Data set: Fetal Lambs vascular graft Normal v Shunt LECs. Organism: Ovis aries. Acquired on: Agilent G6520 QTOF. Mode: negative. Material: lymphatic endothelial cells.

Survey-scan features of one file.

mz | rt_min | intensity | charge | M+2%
138.019 | 31.26 | 9.5e2 | - | -
247.051 | 31.26 | 9.0e2 | - | -
210.930 | 31.26 | 8.5e2 | - | -
414.855 | 31.28 | 1.1e3 | - | -
402.978 | 31.28 | 1.1e3 | - | -
445.188 | 31.28 | 1.0e3 | - | -
330.981 | 31.28 | 9.5e2 | - | -
249.975 | 31.29 | 9.9e2 | - | -
165.001 | 31.29 | 9.5e2 | - | -
323.005 | 31.29 | 8.8e2 | - | -
216.927 | 31.34 | 1.4e3 | - | -
174.955 | 31.34 | 1.0e3 | - | -
170.832 | 31.34 | 9.7e2 | - | -
194.935 | 31.36 | 1.5e3 | - | -
342.957 | 31.36 | 1.1e3 | - | -
397.860 | 31.36 | 8.6e2 | - | -
241.972 | 31.36 | 8.0e2 | - | -
158.919 | 31.36 | 8.0e2 | - | -
339.199 | 31.38 | 1.3e3 | - | -
286.910 | 31.38 | 1.1e3 | - | -
222.029 | 31.38 | 9.5e2 | - | -
220.923 | 31.38 | 8.9e2 | - | -
358.874 | 31.38 | 8.7e2 | - | -
1008.030 | 31.39 | 1.0e3 | - | -
398.958 | 31.39 | 8.4e2 | - | -
177.041 | 31.41 | 1.0e3 | - | -
209.008 | 31.41 | 8.8e2 | - | -
468.886 | 31.41 | 8.5e2 | - | -
1176.247 | 31.41 | 8.1e2 | - | -
476.844 | 31.41 | 8.0e2 | - | -
196.980 | 31.41 | 8.0e2 | - | -
436.861 | 31.43 | 1.6e3 | - | -
350.846 | 31.43 | 9.1e2 | - | -
293.181 | 31.44 | 1.3e3 | - | -
137.038 | 31.44 | 8.4e2 | - | -
867.004 | 31.48 | 1.1e3 | - | -
247.059 | 31.48 | 9.7e2 | - | -
397.869 | 31.48 | 8.8e2 | - | -
171.102 | 31.48 | 8.1e2 | - | -
254.900 | 31.49 | 1.5e3 | - | -
121.033 | 31.51 | 1.2e3 | - | -
342.961 | 31.51 | 1.2e3 | - | -
855.973 | 31.51 | 9.1e2 | - | -
208.934 | 31.53 | 1.3e3 | - | -
440.853 | 31.53 | 1.1e3 | - | -
186.968 | 31.53 | 9.1e2 | - | -
486.949 | 31.53 | 8.3e2 | - | -
196.878 | 31.54 | 1.2e3 | - | -
494.947 | 31.54 | 9.1e2 | - | -
424.839 | 31.54 | 8.3e2 | - | -
305.212 | 31.56 | 1.4e3 | - | -
706.994 | 31.56 | 1.3e3 | - | -
402.978 | 31.56 | 1.1e3 | - | -
361.006 | 31.56 | 1.0e3 | - | -
414.840 | 31.56 | 9.3e2 | - | -
130.992 | 31.56 | 9.3e2 | - | -
286.914 | 31.56 | 8.8e2 | - | -
1186.148 | 31.56 | 8.0e2 | - | -
291.198 | 31.61 | 1.4e3 | - | -
412.840 | 31.61 | 1.4e3 | - | -
277.207 | 31.61 | 8.6e2 | - | -
304.988 | 31.63 | 1.6e3 | - | -
243.967 | 31.63 | 1.2e3 | - | -
380.969 | 31.63 | 9.8e2 | - | -
475.845 | 31.63 | 9.4e2 | - | -
470.891 | 31.63 | 8.3e2 | - | -
484.941 | 31.64 | 8.6e2 | - | -
210.927 | 31.64 | 8.6e2 | - | -
247.056 | 31.66 | 1.1e3 | - | -
253.026 | 31.69 | 9.4e2 | - | -
286.970 | 31.69 | 8.4e2 | - | -
1032.981 | 31.71 | 9.3e2 | - | -
173.958 | 31.73 | 1.1e3 | - | -
398.857 | 31.73 | 8.5e2 | - | -
121.036 | 31.74 | 1.4e3 | - | -
177.041 | 31.74 | 1.3e3 | - | -
223.020 | 31.74 | 9.1e2 | - | -
278.944 | 31.76 | 1.4e3 | - | -
402.971 | 31.76 | 8.2e2 | - | -
436.868 | 31.78 | 1.4e3 | - | -
445.189 | 31.78 | 1.1e3 | - | -
430.973 | 31.78 | 8.8e2 | - | -
201.113 | 31.79 | 1.3e3 | - | -
174.957 | 31.79 | 1.0e3 | - | -
297.242 | 31.79 | 9.9e2 | - | -
138.019 | 31.81 | 9.6e2 | - | -
476.836 | 31.81 | 8.2e2 | - | -
196.878 | 31.83 | 1.3e3 | - | -
247.058 | 31.83 | 1.1e3 | - | -
208.070 | 31.84 | 1.5e3 | - | -
436.864 | 31.84 | 1.3e3 | - | -
241.216 | 31.84 | 1.2e3 | - | -
187.006 | 31.84 | 9.2e2 | - | -
352.855 | 31.86 | 1.2e3 | - | -
218.922 | 31.86 | 1.1e3 | - | -
440.851 | 31.86 | 1.0e3 | - | -
470.888 | 31.86 | 8.8e2 | - | -
468.893 | 31.88 | 8.9e2 | - | -
220.925 | 31.89 | 8.5e2 | - | -
284.267 | 31.91 | 1.5e3 | - | -
254.899 | 31.91 | 1.4e3 | - | -
286.911 | 31.91 | 1.0e3 | - | -
402.978 | 31.91 | 9.3e2 | - | -
222.029 | 31.91 | 8.6e2 | - | -
424.834 | 31.93 | 1.0e3 | - | -
277.205 | 31.93 | 9.5e2 | - | -
172.830 | 31.93 | 8.4e2 | - | -
422.851 | 31.93 | 8.0e2 | - | -
182.963 | 31.94 | 1.0e3 | - | -
256.898 | 31.94 | 1.0e3 | - | -
412.844 | 31.96 | 1.3e3 | - | -
406.865 | 31.96 | 1.3e3 | - | -
295.228 | 31.96 | 1.1e3 | - | -
434.884 | 31.96 | 8.8e2 | - | -
344.969 | 31.96 | 8.0e2 | - | -
121.037 | 31.99 | 1.3e3 | - | -
208.070 | 32.01 | 1.3e3 | - | -
807.989 | 32.01 | 1.1e3 | - | -
486.940 | 32.01 | 9.4e2 | - | -
202.030 | 32.01 | 8.0e2 | - | -
352.851 | 32.03 | 1.0e3 | - | -
365.019 | 32.03 | 8.6e2 | - | -
363.005 | 32.04 | 8.2e2 | - | -
192.882 | 32.06 | 1.5e3 | - | -
319.230 | 32.06 | 1.4e3 | - | -
258.920 | 32.06 | 1.2e3 | - | -
222.027 | 32.06 | 8.8e2 | - | -
256.237 | 32.08 | 1.6e3 | - | -
293.184 | 32.09 | 1.5e3 | - | -
254.901 | 32.09 | 1.4e3 | - | -
247.055 | 32.09 | 1.2e3 | - | -
297.151 | 32.09 | 9.0e2 | - | -
223.025 | 32.09 | 8.5e2 | - | -
358.874 | 32.09 | 8.2e2 | - | -
605.997 | 32.11 | 1.4e3 | - | -
203.006 | 32.11 | 1.1e3 | - | -
187.008 | 32.11 | 1.1e3 | - | -
252.903 | 32.11 | 1.0e3 | - | -
173.956 | 32.13 | 9.2e2 | - | -
412.844 | 32.14 | 1.4e3 | - | -
196.880 | 32.14 | 1.2e3 | - | -
780.028 | 32.16 | 1.1e3 | - | -
170.832 | 32.16 | 1.0e3 | - | -
482.943 | 32.16 | 8.2e2 | - | -
285.103 | 32.18 | 1.2e3 | - | -
352.855 | 32.18 | 9.8e2 | - | -
161.003 | 32.18 | 8.2e2 | - | -
440.853 | 32.19 | 1.1e3 | - | -
194.930 | 32.19 | 1.0e3 | - | -
173.958 | 32.19 | 9.6e2 | - | -
486.937 | 32.21 | 8.5e2 | - | -
994.031 | 32.23 | 1.2e3 | - | -
867.003 | 32.23 | 1.0e3 | - | -
181.002 | 32.23 | 8.7e2 | - | -
350.840 | 32.23 | 8.4e2 | - | -
997.014 | 32.24 | 1.6e3 | - | -
256.898 | 32.24 | 1.1e3 | - | -
444.935 | 32.24 | 8.7e2 | - | -
266.151 | 32.24 | 8.6e2 | - | -
230.985 | 32.24 | 8.1e2 | - | -
218.924 | 32.26 | 1.1e3 | - | -
223.022 | 32.26 | 1.0e3 | - | -
361.010 | 32.26 | 9.7e2 | - | -
432.900 | 32.26 | 8.5e2 | - | -
174.955 | 32.28 | 1.0e3 | - | -
136.872 | 32.28 | 9.6e2 | - | -
470.896 | 32.28 | 8.1e2 | - | -
258.924 | 32.29 | 1.4e3 | - | -
293.181 | 32.29 | 1.3e3 | - | -
254.899 | 32.31 | 1.3e3 | - | -
981.714 | 32.31 | 1.3e3 | - | -
1016.988 | 32.31 | 1.1e3 | - | -
414.846 | 32.31 | 8.6e2 | - | -
278.945 | 32.33 | 1.4e3 | - | -
424.841 | 32.33 | 8.4e2 | - | -
213.183 | 32.33 | 8.3e2 | - | -
129.092 | 32.34 | 1.3e3 | - | -
285.099 | 32.34 | 1.2e3 | - | -
247.059 | 32.36 | 1.1e3 | - | -
484.941 | 32.36 | 1.1e3 | - | -
252.901 | 32.36 | 1.0e3 | - | -
222.026 | 32.36 | 9.3e2 | - | -
286.974 | 32.36 | 8.5e2 | - | -
305.216 | 32.38 | 1.5e3 | - | -
182.965 | 32.38 | 1.0e3 | - | -
1161.974 | 32.38 | 8.3e2 | - | -
436.861 | 32.39 | 1.5e3 | - | -
438.857 | 32.39 | 1.4e3 | - | -
319.231 | 32.39 | 1.3e3 | - | -
339.200 | 32.39 | 1.2e3 | - | -
402.978 | 32.39 | 1.1e3 | - | -
220.922 | 32.39 | 9.0e2 | - | -
397.862 | 32.39 | 8.4e2 | - | -
534.809 | 32.39 | 8.3e2 | - | -
460.913 | 32.39 | 8.2e2 | - | -
295.227 | 32.41 | 9.1e2 | - | -
305.221 | 32.43 | 1.3e3 | - | -
256.903 | 32.43 | 8.7e2 | - | -
494.943 | 32.43 | 8.0e2 | - | -
202.031 | 32.44 | 8.9e2 | - | -
171.102 | 32.44 | 8.6e2 | - | -
352.852 | 32.46 | 1.2e3 | - | -
182.962 | 32.46 | 1.0e3 | - | -
330.981 | 32.46 | 1.0e3 | - | -
984.990 | 32.48 | 1.0e3 | - | -
269.247 | 32.48 | 9.9e2 | - | -
286.915 | 32.49 | 1.1e3 | - | -
252.904 | 32.49 | 9.8e2 | - | -
249.150 | 32.49 | 9.6e2 | - | -
186.970 | 32.49 | 9.5e2 | - | -
297.246 | 32.49 | 8.4e2 | - | -
342.963 | 32.51 | 1.0e3 | - | -
220.925 | 32.51 | 8.5e2 | - | -
351.226 | 32.51 | 8.0e2 | - | -
482.942 | 32.53 | 9.2e2 | - | -
272.883 | 32.53 | 8.5e2 | - | -
323.009 | 32.54 | 9.6e2 | - | -
365.013 | 32.56 | 8.7e2 | - | -
230.985 | 32.58 | 1.1e3 | - | -
253.024 | 32.58 | 9.7e2 | - | -
187.007 | 32.58 | 9.4e2 | - | -
1186.151 | 32.58 | 8.1e2 | - | -
468.898 | 32.59 | 9.4e2 | - | -
422.847 | 32.59 | 8.3e2 | - | -
474.843 | 32.61 | 1.5e3 | - | -
247.055 | 32.61 | 1.3e3 | - | -
218.923 | 32.61 | 1.2e3 | - | -
202.032 | 32.61 | 9.7e2 | - | -
319.228 | 32.63 | 1.1e3 | - | -
402.978 | 32.63 | 1.1e3 | - | -
486.941 | 32.63 | 9.1e2 | - | -
209.005 | 32.63 | 8.7e2 | - | -
171.101 | 32.64 | 8.6e2 | - | -
194.934 | 32.66 | 1.3e3 | - | -
165.006 | 32.66 | 8.4e2 | - | -
544.962 | 32.68 | 9.5e2 | - | -
706.995 | 32.69 | 1.4e3 | - | -
350.843 | 32.69 | 8.5e2 | - | -
342.958 | 32.71 | 1.2e3 | - | -
130.992 | 32.71 | 9.9e2 | - | -
293.188 | 32.71 | 9.9e2 | - | -
277.203 | 32.71 | 9.5e2 | - | -
446.893 | 32.71 | 8.3e2 | - | -
445.189 | 32.73 | 1.1e3 | - | -
418.884 | 32.74 | 9.0e2 | - | -
155.947 | 32.74 | 8.8e2 | - | -
138.019 | 32.74 | 8.4e2 | - | -
474.847 | 32.76 | 1.4e3 | - | -
807.989 | 32.76 | 1.1e3 | - | -
235.183 | 32.76 | 1.1e3 | - | -
223.024 | 32.76 | 8.3e2 | - | -
297.242 | 32.78 | 9.3e2 | - | -
330.981 | 32.78 | 8.9e2 | - | -
121.035 | 32.79 | 1.4e3 | - | -
241.972 | 32.79 | 1.0e3 | - | -
174.954 | 32.79 | 8.7e2 | - | -
352.851 | 32.81 | 1.0e3 | - | -
361.009 | 32.81 | 9.3e2 | - | -
222.025 | 32.81 | 9.1e2 | - | -
354.849 | 32.81 | 8.7e2 | - | -
694.953 | 32.81 | 8.1e2 | - | -
243.970 | 32.83 | 1.1e3 | - | -
440.851 | 32.83 | 9.8e2 | - | -
293.183 | 32.84 | 1.3e3 | - | -
235.179 | 32.86 | 1.2e3 | - | -
295.225 | 32.86 | 9.8e2 | - | -
185.154 | 32.86 | 8.6e2 | - | -
323.008 | 32.86 | 8.2e2 | - | -
194.934 | 32.88 | 1.3e3 | - | -
286.911 | 32.88 | 1.1e3 | - | -
280.984 | 32.88 | 1.1e3 | - | -
277.206 | 32.88 | 9.4e2 | - | -
304.986 | 32.89 | 1.4e3 | - | -
165.002 | 32.89 | 1.1e3 | - | -
223.022 | 32.89 | 1.1e3 | - | -
319.231 | 32.91 | 1.2e3 | - | -
303.989 | 32.91 | 8.0e2 | - | -
182.965 | 32.93 | 1.1e3 | - | -
1186.149 | 32.93 | 8.4e2 | - | -
448.885 | 32.93 | 8.2e2 | - | -
446.896 | 32.93 | 8.0e2 | - | -
422.852 | 32.94 | 9.1e2 | - | -
396.217 | 32.94 | 8.9e2 | - | -
161.003 | 32.96 | 8.5e2 | - | -
292.893 | 32.98 | 1.4e3 | - | -
249.152 | 32.98 | 9.1e2 | - | -
256.899 | 32.99 | 1.1e3 | - | -
297.158 | 32.99 | 8.0e2 | - | -
278.945 | 33.01 | 1.4e3 | - | -
285.096 | 33.01 | 1.2e3 | - | -
444.946 | 33.01 | 1.1e3 | - | -
1016.987 | 33.01 | 1.1e3 | 1 | -
222.028 | 33.01 | 9.8e2 | - | -
172.831 | 33.03 | 9.7e2 | - | -
304.991 | 33.04 | 1.3e3 | - | -
181.003 | 33.04 | 9.3e2 | - | -
165.006 | 33.04 | 8.5e2 | - | -
474.840 | 33.06 | 1.3e3 | - | -
258.919 | 33.06 | 1.2e3 | - | -
284.267 | 33.08 | 1.6e3 | - | -
445.185 | 33.08 | 1.1e3 | - | -
342.963 | 33.08 | 9.8e2 | - | -
249.974 | 33.08 | 8.9e2 | - | -
286.971 | 33.08 | 8.1e2 | - | -
440.854 | 33.09 | 1.0e3 | - | -
297.243 | 33.09 | 8.5e2 | - | -
220.924 | 33.09 | 8.1e2 | - | -
297.153 | 33.11 | 8.4e2 | - | -
1161.972 | 33.13 | 8.8e2 | - | -
866.998 | 33.13 | 8.2e2 | - | -
339.199 | 33.14 | 1.3e3 | - | -
194.934 | 33.14 | 1.2e3 | - | -
247.054 | 33.16 | 1.5e3 | - | -
412.844 | 33.18 | 1.5e3 | - | -
218.924 | 33.18 | 1.3e3 | - | -
230.986 | 33.18 | 1.1e3 | - | -
440.851 | 33.18 | 8.8e2 | - | -
486.939 | 33.18 | 8.3e2 | - | -
201.111 | 33.19 | 1.3e3 | - | -
363.010 | 33.19 | 1.0e3 | - | -
277.202 | 33.19 | 8.7e2 | - | -
171.101 | 33.21 | 9.8e2 | - | -
396.860 | 33.23 | 1.5e3 | - | -
1008.034 | 33.23 | 9.4e2 | - | -
269.247 | 33.23 | 8.5e2 | - | -
352.850 | 33.24 | 1.2e3 | - | -
161.001 | 33.24 | 8.6e2 | - | -
304.989 | 33.26 | 1.3e3 | - | -
424.843 | 33.28 | 9.5e2 | - | -
222.030 | 33.29 | 8.4e2 | - | -
181.004 | 33.29 | 8.4e2 | - | -
243.970 | 33.31 | 1.1e3 | - | -
544.966 | 33.31 | 9.4e2 | - | -
286.915 | 33.31 | 8.9e2 | - | -
293.186 | 33.33 | 1.4e3 | - | -
432.902 | 33.33 | 9.6e2 | - | -
247.057 | 33.34 | 1.2e3 | - | -
323.006 | 33.34 | 1.0e3 | - | -
208.070 | 33.36 | 1.6e3 | - | -
807.990 | 33.38 | 1.1e3 | - | -
424.836 | 33.39 | 8.8e2 | - | -
194.891 | 33.41 | 1.4e3 | - | -
220.921 | 33.41 | 9.5e2 | - | -
250.018 | 33.41 | 8.5e2 | - | -
243.968 | 33.43 | 1.0e3 | - | -
883.002 | 33.43 | 1.0e3 | - | -
182.965 | 33.44 | 1.3e3 | - | -
256.898 | 33.46 | 9.7e2 | - | -
241.218 | 33.46 | 9.4e2 | - | -
727.993 | 33.46 | 9.0e2 | - | -
293.185 | 33.48 | 1.3e3 | - | -
434.891 | 33.48 | 9.5e2 | - | -
209.003 | 33.48 | 8.3e2 | - | -
780.034 | 33.49 | 1.0e3 | - | -
165.004 | 33.49 | 9.2e2 | - | -
121.035 | 33.51 | 1.4e3 | - | -
285.096 | 33.51 | 1.3e3 | - | -
209.065 | 33.51 | 8.4e2 | - | -
295.227 | 33.53 | 1.2e3 | - | -
994.024 | 33.53 | 1.1e3 | 1 | -
354.851 | 33.53 | 8.2e2 | - | -
330.979 | 33.53 | 8.1e2 | - | -
412.844 | 33.54 | 1.2e3 | - | -
158.918 | 33.54 | 8.0e2 | - | -
247.058 | 33.56 | 1.5e3 | - | -
161.005 | 33.56 | 8.2e2 | - | -
336.900 | 33.58 | 1.1e3 | - | -
408.859 | 33.59 | 1.5e3 | - | -
406.866 | 33.59 | 1.0e3 | - | -
181.000 | 33.59 | 8.2e2 | - | -
410.856 | 33.61 | 1.6e3 | - | -
121.037 | 33.61 | 1.3e3 | - | -
474.851 | 33.61 | 1.1e3 | - | -
220.925 | 33.61 | 9.0e2 | - | -
342.962 | 33.63 | 9.9e2 | - | -
186.967 | 33.63 | 8.4e2 | - | -
187.007 | 33.64 | 9.3e2 | - | -
361.011 | 33.66 | 9.1e2 | - | -
744.951 | 33.66 | 8.9e2 | - | -
339.199 | 33.68 | 1.4e3 | - | -
436.867 | 33.68 | 1.2e3 | - | -
202.031 | 33.68 | 8.7e2 | - | -
412.846 | 33.69 | 1.3e3 | - | -
121.033 | 33.69 | 1.3e3 | - | -
181.003 | 33.69 | 9.1e2 | - | -
484.943 | 33.69 | 8.8e2 | - | -
291.201 | 33.71 | 1.4e3 | - | -
438.857 | 33.71 | 1.3e3 | 1 | -
285.099 | 33.71 | 1.1e3 | - | -
286.911 | 33.71 | 1.1e3 | - | -
434.872 | 33.71 | 8.1e2 | - | -
278.945 | 33.73 | 1.3e3 | - | -
414.841 | 33.73 | 8.9e2 | - | -
222.029 | 33.73 | 8.9e2 | - | -
422.851 | 33.74 | 9.8e2 | - | -
196.883 | 33.74 | 8.5e2 | - | -
396.220 | 33.76 | 1.0e3 | - | -
218.927 | 33.78 | 1.1e3 | - | -
1176.234 | 33.78 | 1.1e3 | 1 | -
295.230 | 33.78 | 1.0e3 | - | -
